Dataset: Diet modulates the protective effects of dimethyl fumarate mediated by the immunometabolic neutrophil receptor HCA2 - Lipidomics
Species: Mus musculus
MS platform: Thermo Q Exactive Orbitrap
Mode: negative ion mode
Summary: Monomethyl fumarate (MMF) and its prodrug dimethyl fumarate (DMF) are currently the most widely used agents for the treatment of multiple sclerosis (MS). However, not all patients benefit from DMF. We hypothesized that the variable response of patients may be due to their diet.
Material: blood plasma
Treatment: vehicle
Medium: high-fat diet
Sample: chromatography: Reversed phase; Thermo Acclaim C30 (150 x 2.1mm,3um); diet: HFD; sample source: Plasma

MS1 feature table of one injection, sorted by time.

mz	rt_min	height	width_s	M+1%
846.5302	6.71	7.8e4	15	59
550.4249	6.71	7.5e4	14	25
1373.7413	6.71	6.0e4	9	73
548.4092	6.71	4.5e4	11	-
1444.7976	6.74	2.0e5	9	82
551.4090	6.74	1.2e5	18	35
922.5624	6.74	4.9e4	11	65
1441.7282	6.74	4.6e4	11	56
1512.7883	6.74	3.9e4	8	80
529.4268	6.77	3.3e5	18	39
772.5146	6.77	1.1e5	15	50
901.5472	6.77	1.0e5	15	52
1321.6953	6.77	4.7e4	10	58
830.4993	6.79	2.7e5	13	-
831.5036	6.79	2.7e5	15	39
665.4282	6.79	4.6e4	9	-
852.4812	6.82	5.4e4	9	53
920.4681	6.82	4.7e4	12	56
769.5035	6.84	2.5e5	12	46
1458.8107	6.84	1.0e5	11	85
837.4920	6.84	3.5e4	10	47
522.3930	6.87	1.4e5	11	36
846.5877	6.87	8.2e4	12	83
1183.6934	6.87	7.7e4	15	53
952.5158	6.87	5.8e4	12	-
1720.9192	6.87	5.0e4	6	-
621.4378	6.87	4.0e4	11	-
816.5407	6.89	4.7e5	15	43
843.5188	6.89	1.7e5	15	69
883.5276	6.89	1.6e5	9	67
446.3763	6.89	1.5e5	13	35
1532.8329	6.89	1.3e5	12	87
815.6291	6.89	8.8e4	14	57
732.4619	6.89	4.7e4	7	53
868.5199	6.89	4.4e4	10	-
882.9616	6.89	4.1e4	7	-
1399.4079	6.89	4.0e4	9	-
1008.4735	6.89	3.9e4	9	-
1020.5033	6.89	3.7e4	10	-
913.4694	6.89	3.6e4	10	-
